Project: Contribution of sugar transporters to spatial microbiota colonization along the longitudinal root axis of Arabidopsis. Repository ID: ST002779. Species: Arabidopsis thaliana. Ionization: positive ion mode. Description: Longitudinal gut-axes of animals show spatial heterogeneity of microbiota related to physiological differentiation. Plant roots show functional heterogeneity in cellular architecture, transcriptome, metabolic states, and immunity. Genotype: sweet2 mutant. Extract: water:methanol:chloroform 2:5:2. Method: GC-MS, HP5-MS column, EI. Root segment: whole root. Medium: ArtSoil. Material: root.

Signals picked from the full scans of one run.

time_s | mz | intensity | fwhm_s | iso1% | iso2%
532 | 219.1 | 1.9e4 | 1 | - | -
532 | 130.0 | 1.7e4 | 2 | - | -
532 | 146.1 | 8.2e3 | 2 | - | -
532 | 220.1 | 6.1e3 | 1 | - | -
532 | 133.0 | 5.6e3 | 2 | - | -
532 | 132.0 | 5.6e3 | 2 | - | -
532 | 260.1 | 3.4e3 | 1 | - | -
532 | 233.1 | 3.2e3 | 3 | - | -
532 | 86.0 | 3.0e3 | 3 | - | -
532 | 101.0 | 2.9e3 | 4 | - | -
532 | 211.0 | 2.6e3 | 2 | 22 | 16
532 | 80.4 | 2.5e3 | 1 | - | -
532 | 114.0 | 2.5e3 | 2 | - | -
532 | 100.0 | 9.1e3 | 3 | - | -
532 | 170.0 | 2.8e3 | 2 | - | -
532 | 128.0 | 2.3e3 | 3 | - | -
532 | 221.0 | 2.2e3 | 2 | - | -
534 | 115.1 | 1.2e4 | 2 | - | -
534 | 232.1 | 1.1e4 | 2 | - | -
534 | 116.1 | 4.1e3 | 2 | - | -
534 | 216.1 | 6.4e3 | 2 | - | -
536 | 341.0 | 4.8e3 | 2 | 31 | 28
536 | 429.0 | 2.3e3 | 2 | - | -
536 | 156.1 | 3.1e3 | 2 | - | -
540 | 117.0 | 6.4e3 | 3 | - | -
540 | 111.9 | 2.5e3 | 1 | - | -
541 | 217.1 | 3.2e3 | 1 | - | -
541 | 101.0 | 2.4e3 | 2 | - | -
541 | 177.0 | 2.3e3 | 2 | - | -
541 | 86.0 | 1.2e4 | 2 | - | -
541 | 100.0 | 7.7e3 | 1 | - | -
541 | 276.1 | 7.3e3 | 2 | 31 | 14
541 | 250.1 | 3.7e3 | 1 | 29 | 9
541 | 246.1 | 2.2e3 | 1 | - | -
542 | 249.1 | 7.2e3 | 2 | - | -
542 | 133.0 | 9.5e3 | 2 | - | -
542 | 172.1 | 1.3e4 | 1 | - | -
542 | 129.0 | 8.3e3 | 2 | - | -
542 | 173.0 | 7.7e3 | 1 | - | -
542 | 116.0 | 5.8e3 | 1 | - | -
542 | 218.1 | 3.8e3 | 2 | - | -
542 | 61.0 | 3.0e3 | 2 | - | -
542 | 113.0 | 2.5e3 | 1 | - | -
542 | 262.1 | 2.4e3 | 1 | 27 | -
542 | 115.0 | 2.3e3 | 2 | - | -
542 | 145.0 | 2.3e3 | 2 | - | -
543 | 183.0 | 3.7e3 | 2 | - | -
543 | 156.1 | 2.6e3 | 2 | - | -
545 | 191.0 | 3.1e3 | 2 | - | -
546 | 207.0 | 1.0e4 | 2 | 22 | -
546 | 310.9 | 3.9e3 | 2 | 34 | 24
546 | 250.9 | 3.3e3 | 2 | 25 | -
546 | 267.0 | 3.0e3 | 2 | - | -
546 | 209.1 | 4.7e3 | 2 | 24 | -
546 | 413.0 | 2.2e3 | 2 | - | -
547 | 116.0 | 5.1e3 | 1 | - | -
547 | 240.0 | 3.1e3 | 2 | - | -
548 | 71.0 | 2.5e3 | 2 | - | -
548 | 85.0 | 2.3e3 | 2 | - | -
548 | 113.0 | 3.0e3 | 2 | - | -
548 | 203.1 | 2.5e3 | 2 | - | -
549 | 131.0 | 1.1e4 | 2 | - | -
549 | 254.1 | 3.7e3 | 1 | - | -
549 | 180.0 | 7.5e3 | 1 | - | -
550 | 136.0 | 3.1e3 | 2 | - | -
552 | 129.0 | 2.7e3 | 2 | - | -
552 | 340.9 | 2.5e3 | 2 | 37 | -
553 | 183.0 | 3.6e3 | 2 | - | -
555 | 115.0 | 2.2e3 | 3 | - | -
556 | 129.0 | 2.5e3 | 2 | - | -
556 | 116.0 | 4.6e3 | 3 | - | -
556 | 179.0 | 2.9e3 | 1 | - | -
556 | 100.1 | 9.4e3 | 1 | - | -
556 | 202.0 | 5.8e3 | 1 | - | -
556 | 186.0 | 4.9e3 | 2 | 16 | -
556 | 218.0 | 2.4e3 | 1 | - | -
556 | 200.0 | 2.2e3 | 2 | 17 | -
557 | 189.0 | 1.3e4 | 1 | 21 | 18
557 | 292.1 | 1.2e4 | 2 | 27 | 15
557 | 133.0 | 4.7e3 | 2 | - | -
557 | 205.1 | 4.1e3 | 2 | 24 | -
557 | 102.0 | 3.7e3 | 2 | - | -
557 | 103.0 | 6.8e3 | 2 | - | -
557 | 86.0 | 2.5e3 | 2 | - | -
557 | 117.0 | 5.5e3 | 2 | - | -
557 | 101.0 | 3.9e3 | 3 | - | -
558 | 183.0 | 2.3e3 | 1 | - | -
558 | 341.0 | 8.2e3 | 1 | 36 | 28
558 | 429.1 | 4.5e3 | 2 | 45 | 29
558 | 222.0 | 2.2e3 | 1 | 21 | -
560 | 134.0 | 1.9e4 | 2 | 13 | 6
560 | 174.1 | 7.4e3 | 2 | - | -
560 | 86.0 | 5.1e3 | 2 | - | -
560 | 227.0 | 3.5e3 | 1 | 23 | 10
560 | 172.1 | 2.7e3 | 2 | - | -
560 | 285.1 | 1.3e4 | 1 | 20 | 9
561 | 255.1 | 1.1e4 | 1 | - | -
561 | 256.1 | 8.3e3 | 1 | - | -
561 | 99.0 | 8.0e3 | 1 | - | -
561 | 113.0 | 4.0e3 | 2 | - | -
561 | 257.1 | 2.5e3 | 2 | - | -
561 | 241.1 | 1.9e4 | 1 | 25 | 11
562 | 143.0 | 3.6e3 | 2 | - | -
563 | 341.0 | 3.8e3 | 1 | 33 | 18
565 | 103.0 | 4.5e3 | 2 | - | -
565 | 191.0 | 2.3e3 | 2 | - | -
566 | 240.0 | 2.2e3 | 1 | - | -
567 | 281.0 | 1.3e4 | 1 | 25 | 20
567 | 267.0 | 1.1e4 | 1 | 28 | 22
567 | 444.2 | 4.4e3 | 1 | - | -
567 | 355.0 | 1.1e4 | 1 | 39 | 26
567 | 443.1 | 8.2e3 | 2 | - | -
567 | 445.1 | 3.2e3 | 2 | 39 | 14
567 | 129.0 | 2.4e3 | 2 | - | -
568 | 213.1 | 2.7e3 | 1 | - | -
568 | 217.1 | 4.6e3 | 2 | 23 | 16
570 | 132.1 | 1.3e4 | 1 | - | -
570 | 105.0 | 2.3e3 | 2 | - | -
571 | 187.1 | 2.6e3 | 2 | 21 | -
571 | 143.0 | 2.6e3 | 2 | - | -
571 | 185.0 | 2.3e3 | 2 | - | -
571 | 110.1 | 1.6e4 | 2 | - | -
571 | 96.1 | 1.6e4 | 1 | - | -
571 | 70.1 | 1.5e4 | 1 | - | -
571 | 82.1 | 1.4e4 | 1 | - | -
571 | 67.1 | 8.5e3 | 2 | - | -
571 | 157.1 | 8.4e3 | 1 | 18 | 29
571 | 81.1 | 7.3e3 | 2 | - | -
571 | 86.1 | 5.3e3 | 2 | - | -
571 | 141.1 | 2.4e3 | 1 | - | -
571 | 95.1 | 1.5e4 | 2 | - | -
571 | 153.1 | 2.6e3 | 1 | - | -
572 | 240.0 | 2.6e3 | 1 | - | -
573 | 241.1 | 1.1e4 | 1 | 22 | 12
573 | 256.1 | 3.0e3 | 1 | 29 | 11
575 | 151.0 | 2.4e3 | 2 | - | -
576 | 119.0 | 4.8e3 | 2 | - | -
576 | 135.0 | 3.4e3 | 2 | - | -
576 | 88.0 | 3.3e3 | 2 | - | -
576 | 129.0 | 2.6e3 | 2 | - | -
576 | 87.0 | 2.5e3 | 2 | - | -
576 | 114.1 | 1.8e4 | 1 | - | -
576 | 117.0 | 1.7e4 | 2 | - | -
576 | 132.0 | 1.4e4 | 2 | - | -
576 | 101.0 | 1.4e4 | 2 | - | -
576 | 131.0 | 1.3e4 | 2 | - | -
576 | 130.0 | 1.2e4 | 2 | - | -
576 | 103.0 | 1.2e4 | 2 | 14 | 19
576 | 190.1 | 1.2e4 | 2 | - | -
576 | 115.0 | 9.3e3 | 2 | - | -
576 | 72.1 | 8.7e3 | 2 | - | -
576 | 174.0 | 8.7e3 | 2 | - | -
576 | 172.1 | 7.5e3 | 2 | - | -
576 | 191.0 | 6.7e3 | 2 | 22 | -
576 | 163.1 | 6.3e3 | 2 | 18 | 14
576 | 146.0 | 5.8e3 | 2 | - | -
576 | 102.0 | 5.5e3 | 2 | - | -
576 | 86.0 | 4.8e3 | 1 | - | -
576 | 144.0 | 4.6e3 | 2 | - | -
576 | 70.0 | 3.9e3 | 2 | - | -
576 | 118.0 | 3.9e3 | 2 | - | -
576 | 158.0 | 3.7e3 | 2 | - | -
576 | 89.0 | 3.7e3 | 2 | - | -
576 | 175.0 | 3.2e3 | 2 | - | -
576 | 202.0 | 2.7e3 | 2 | - | -
576 | 83.9 | 2.4e3 | 2 | - | -
576 | 217.1 | 8.4e3 | 2 | - | -
576 | 173.0 | 4.0e3 | 2 | - | -
576 | 85.0 | 2.7e3 | 2 | - | -
576 | 61.0 | 2.4e3 | 2 | - | -
576 | 159.0 | 2.3e3 | 2 | - | -
577 | 187.0 | 2.3e3 | 2 | - | -
579 | 84.1 | 2.3e3 | 2 | - | -
579 | 221.1 | 1.3e4 | 1 | 24 | 16
579 | 281.0 | 6.8e3 | 2 | 28 | 20
579 | 230.1 | 5.4e3 | 2 | 25 | 12
579 | 355.1 | 5.2e3 | 2 | 32 | 25
579 | 266.9 | 5.0e3 | 1 | 26 | 19
579 | 443.1 | 3.7e3 | 2 | - | -
579 | 146.1 | 2.2e3 | 7 | - | -
579 | 255.0 | 3.3e3 | 2 | - | -
583 | 202.0 | 3.3e3 | 1 | - | -
583 | 243.0 | 2.6e3 | 2 | - | -
585 | 247.0 | 3.3e3 | 2 | 25 | -
586 | 117.0 | 5.3e3 | 2 | - | -
588 | 136.0 | 2.5e3 | 2 | - | -
588 | 95.0 | 3.2e3 | 1 | - | -
588 | 240.1 | 7.7e3 | 1 | 21 | 10
589 | 355.0 | 3.6e3 | 2 | - | -
589 | 267.0 | 3.2e3 | 2 | - | -
589 | 221.1 | 1.3e4 | 2 | 21 | 15
589 | 281.0 | 5.8e3 | 2 | 25 | 21
589 | 443.1 | 3.1e3 | 2 | 46 | 26
589 | 233.1 | 9.1e3 | 1 | - | -
589 | 143.1 | 8.5e3 | 2 | - | -
589 | 116.0 | 5.8e3 | 2 | - | -
589 | 306.1 | 1.6e4 | 2 | 34 | 17
589 | 234.1 | 9.5e3 | 2 | 26 | 11
589 | 133.0 | 4.9e3 | 2 | - | -
589 | 203.1 | 3.5e3 | 2 | - | -
589 | 245.1 | 3.2e3 | 2 | 24 | 15
589 | 217.1 | 3.1e3 | 2 | - | -
589 | 71.0 | 2.2e3 | 2 | - | -
590 | 145.1 | 1.1e4 | 2 | - | -
590 | 111.1 | 5.1e3 | 2 | - | -
590 | 219.0 | 2.6e3 | 2 | - | -
593 | 99.0 | 1.4e4 | 2 | - | -
593 | 155.0 | 6.1e3 | 2 | - | -
593 | 187.1 | 5.0e3 | 2 | - | -
593 | 141.0 | 4.5e3 | 2 | - | -
593 | 299.1 | 3.4e3 | 2 | 23 | 14
593 | 64.0 | 2.8e3 | 2 | - | -
593 | 63.0 | 2.3e3 | 2 | - | -
593 | 157.0 | 4.7e3 | 3 | - | -
593 | 189.0 | 3.4e3 | 2 | - | -
593 | 120.0 | 3.2e3 | 2 | - | -
593 | 146.1 | 8.7e3 | 2 | - | -
593 | 188.1 | 6.2e3 | 2 | - | -
593 | 156.0 | 3.5e3 | 2 | - | -
594 | 186.1 | 8.6e3 | 2 | - | -
594 | 158.0 | 4.8e3 | 2 | - | -
594 | 175.0 | 2.2e3 | 2 | - | -
594 | 132.0 | 1.8e4 | 2 | - | -
594 | 102.1 | 1.5e4 | 2 | - | -
594 | 204.1 | 1.3e4 | 2 | - | -
594 | 114.1 | 1.3e4 | 2 | - | -
594 | 191.1 | 1.1e4 | 1 | 23 | 11
594 | 72.1 | 1.0e4 | 2 | - | -
594 | 103.0 | 9.3e3 | 2 | - | -
594 | 86.0 | 7.8e3 | 2 | - | -
594 | 174.1 | 6.8e3 | 2 | - | -
594 | 159.1 | 6.4e3 | 2 | - | -
594 | 160.0 | 6.0e3 | 2 | - | -
594 | 205.0 | 4.9e3 | 1 | - | -
594 | 276.0 | 3.9e3 | 1 | - | -
594 | 163.0 | 3.8e3 | 1 | - | -
594 | 144.0 | 3.2e3 | 2 | - | -
594 | 176.0 | 3.1e3 | 1 | - | -
594 | 61.0 | 2.4e3 | 2 | - | -
594 | 84.0 | 5.2e3 | 2 | - | -
594 | 216.1 | 5.0e3 | 1 | - | -
594 | 134.9 | 3.6e3 | 2 | - | -
594 | 112.0 | 3.0e3 | 2 | - | -
594 | 248.1 | 3.0e3 | 1 | - | -
594 | 190.0 | 2.7e3 | 2 | - | -
594 | 126.0 | 2.7e3 | 10 | - | -
594 | 113.1 | 3.3e3 | 2 | - | -
594 | 70.0 | 3.1e3 | 3 | - | -
594 | 98.0 | 2.9e3 | 2 | - | -
594 | 71.1 | 9.7e3 | 2 | - | -
594 | 85.1 | 9.2e3 | 2 | - | -
594 | 87.0 | 7.4e3 | 2 | - | -
595 | 83.0 | 4.0e3 | 2 | - | -
595 | 228.1 | 7.1e3 | 2 | 19 | -
595 | 89.0 | 4.4e3 | 2 | - | -
595 | 97.0 | 3.5e3 | 2 | - | -
595 | 154.0 | 2.6e3 | 2 | - | -
596 | 142.1 | 3.7e3 | 2 | - | -
597 | 174.1 | 5.0e3 | 2 | - | -
597 | 242.0 | 3.1e3 | 1 | - | -
599 | 156.0 | 4.1e3 | 2 | - | -
599 | 181.1 | 2.9e3 | 2 | - | -
599 | 337.1 | 4.4e3 | 1 | 27 | -
599 | 153.0 | 2.7e3 | 1 | - | -
599 | 283.1 | 8.3e3 | 2 | 24 | -
599 | 149.0 | 8.9e3 | 2 | - | -
599 | 261.1 | 8.4e3 | 1 | 24 | 16
599 | 129.0 | 4.0e3 | 2 | - | -
599 | 339.0 | 2.5e3 | 2 | - | -
599 | 116.0 | 2.5e3 | 2 | - | -
599 | 203.0 | 2.3e3 | 2 | - | -
600 | 355.1 | 1.3e4 | 2 | 34 | 23
600 | 267.0 | 1.3e4 | 2 | 27 | 22
600 | 443.2 | 7.0e3 | 2 | 43 | -
600 | 131.0 | 6.9e3 | 4 | - | -
600 | 191.0 | 5.1e3 | 2 | 22 | 21
600 | 158.0 | 4.8e3 | 2 | - | -
600 | 133.0 | 4.4e3 | 2 | - | -
600 | 97.0 | 3.0e3 | 2 | - | -
600 | 205.0 | 3.0e3 | 1 | - | -
600 | 204.0 | 2.8e3 | 1 | - | -
600 | 233.1 | 2.5e3 | 2 | 26 | 19
600 | 186.0 | 2.3e3 | 2 | - | -
600 | 239.1 | 6.4e3 | 2 | 23 | 12
600 | 254.0 | 4.4e3 | 2 | - | -
600 | 146.1 | 4.2e3 | 4 | - | -
600 | 305.1 | 2.2e3 | 1 | 35 | 16
602 | 103.0 | 3.9e3 | 2 | - | -
602 | 145.1 | 1.4e4 | 1 | - | -
602 | 72.1 | 9.7e3 | 2 | - | -
602 | 114.1 | 7.5e3 | 2 | - | -
602 | 111.1 | 5.6e3 | 1 | - | -
602 | 128.1 | 5.6e3 | 2 | - | -
602 | 95.0 | 2.4e3 | 2 | - | -
602 | 71.0 | 2.4e3 | 2 | - | -
602 | 303.1 | 2.5e3 | 1 | 33 | -
602 | 219.1 | 2.4e3 | 2 | - | -
603 | 174.0 | 2.3e3 | 2 | - | -
603 | 213.0 | 2.2e3 | 2 | - | -
603 | 243.0 | 2.9e3 | 2 | - | -
603 | 100.0 | 2.5e3 | 3 | - | -
603 | 139.0 | 2.7e3 | 2 | - | -
604 | 181.0 | 2.7e3 | 2 | - | -
604 | 220.1 | 1.1e4 | 2 | 24 | 15
604 | 102.0 | 2.6e3 | 2 | - | -
604 | 154.1 | 4.5e3 | 2 | - | -
605 | 129.1 | 7.6e3 | 2 | - | -
605 | 143.1 | 5.4e3 | 2 | - | -
605 | 141.1 | 4.3e3 | 2 | - | -
605 | 159.0 | 4.0e3 | 2 | - | -
605 | 104.0 | 2.4e3 | 2 | - | -
606 | 217.1 | 2.2e3 | 2 | - | -
606 | 256.0 | 2.3e3 | 1 | - | -
608 | 143.1 | 3.4e3 | 2 | - | -
609 | 219.1 | 3.9e3 | 2 | - | -
609 | 103.0 | 5.8e3 | 2 | - | -
609 | 229.1 | 3.5e3 | 2 | 27 | -
610 | 114.1 | 5.8e3 | 2 | - | -
612 | 299.0 | 3.5e3 | 2 | 30 | 20
613 | 130.0 | 1.8e4 | 2 | - | -
613 | 117.0 | 1.2e4 | 2 | - | -
613 | 116.1 | 1.1e4 | 2 | - | -
613 | 245.0 | 6.5e3 | 1 | 26 | 9
613 | 234.0 | 3.4e3 | 1 | 19 | 13
613 | 129.1 | 3.0e3 | 2 | - | -
613 | 144.0 | 2.3e3 | 2 | - | -
614 | 102.0 | 3.5e3 | 2 | - | -
615 | 218.0 | 3.0e3 | 2 | - | -
616 | 211.0 | 3.1e3 | 2 | 19 | 17
616 | 228.0 | 3.8e3 | 1 | - | -
617 | 100.0 | 3.4e3 | 2 | - | -
617 | 290.1 | 7.0e3 | 2 | 26 | 17
617 | 86.0 | 3.8e3 | 2 | - | -
618 | 144.0 | 2.6e3 | 2 | - | -
619 | 129.0 | 2.7e3 | 3 | - | -
619 | 185.1 | 2.5e3 | 2 | - | -
620 | 257.0 | 3.4e3 | 2 | 27 | 18
622 | 142.1 | 3.4e3 | 2 | - | -
623 | 129.1 | 3.4e3 | 2 | - | -
623 | 159.0 | 2.2e3 | 2 | - | -
623 | 70.0 | 3.2e3 | 2 | - | -
624 | 201.0 | 3.4e3 | 2 | - | -
626 | 257.0 | 4.2e3 | 2 | - | -
627 | 142.0 | 5.5e3 | 2 | - | -
628 | 174.0 | 2.3e3 | 2 | - | -
629 | 156.0 | 3.6e3 | 2 | - | -
631 | 117.0 | 6.4e3 | 3 | - | -
631 | 229.1 | 8.3e3 | 2 | 20 | 14
631 | 129.0 | 2.8e3 | 2 | - | -
631 | 132.0 | 2.9e3 | 2 | - | -
632 | 218.1 | 7.0e3 | 2 | 26 | 18
633 | 142.0 | 4.0e3 | 3 | - | -
633 | 71.0 | 2.3e3 | 3 | - | -
634 | 337.1 | 5.1e3 | 1 | 24 | 14
634 | 224.0 | 1.3e4 | 2 | 15 | 7
634 | 283.1 | 7.5e3 | 2 | 31 | 13
634 | 352.1 | 3.6e3 | 2 | 29 | -
634 | 70.0 | 2.5e3 | 3 | - | -
634 | 82.0 | 2.4e3 | 2 | - | -
635 | 129.0 | 7.1e3 | 2 | - | -
635 | 157.0 | 5.1e3 | 2 | - | -
636 | 252.0 | 3.4e3 | 2 | - | -
636 | 128.0 | 7.2e3 | 2 | - | -
636 | 98.0 | 2.3e3 | 2 | - | -
636 | 141.0 | 2.7e3 | 3 | - | -
637 | 99.0 | 1.7e4 | 2 | - | -
637 | 100.0 | 1.6e4 | 2 | - | -
637 | 116.0 | 1.1e4 | 1 | - | -
637 | 86.0 | 8.6e3 | 2 | - | -
637 | 275.1 | 7.2e3 | 2 | 29 | 19
637 | 113.0 | 6.6e3 | 2 | - | -
637 | 174.1 | 5.0e3 | 2 | - | -
637 | 115.0 | 4.2e3 | 3 | - | -
637 | 102.0 | 4.1e3 | 1 | - | -
637 | 133.0 | 3.8e3 | 4 | - | -
637 | 71.0 | 2.5e3 | 2 | - | -
637 | 87.0 | 2.4e3 | 2 | - | -
637 | 258.1 | 2.2e3 | 2 | - | -
638 | 244.1 | 1.9e4 | 2 | - | -
638 | 161.1 | 1.8e4 | 2 | - | -
638 | 186.1 | 1.5e4 | 2 | - | -
638 | 202.1 | 1.4e4 | 2 | - | -
638 | 160.1 | 1.1e4 | 2 | - | -
638 | 261.1 | 1.1e4 | 2 | - | -
638 | 316.1 | 7.4e3 | 2 | - | -
638 | 157.0 | 7.2e3 | 2 | - | -
638 | 203.1 | 7.1e3 | 2 | - | -
638 | 243.1 | 7.0e3 | 2 | - | -
638 | 245.1 | 6.8e3 | 2 | - | -
638 | 117.0 | 6.0e3 | 2 | - | -
638 | 162.1 | 5.9e3 | 2 | - | -
638 | 114.0 | 5.8e3 | 2 | - | -
638 | 155.1 | 5.6e3 | 2 | - | -
638 | 158.0 | 4.5e3 | 2 | - | -
638 | 101.0 | 4.0e3 | 2 | - | -
638 | 144.0 | 3.5e3 | 2 | - | -
638 | 156.0 | 3.4e3 | 2 | - | -
638 | 88.0 | 3.2e3 | 2 | - | -
638 | 204.0 | 3.1e3 | 2 | - | -
638 | 317.1 | 3.0e3 | 2 | - | -
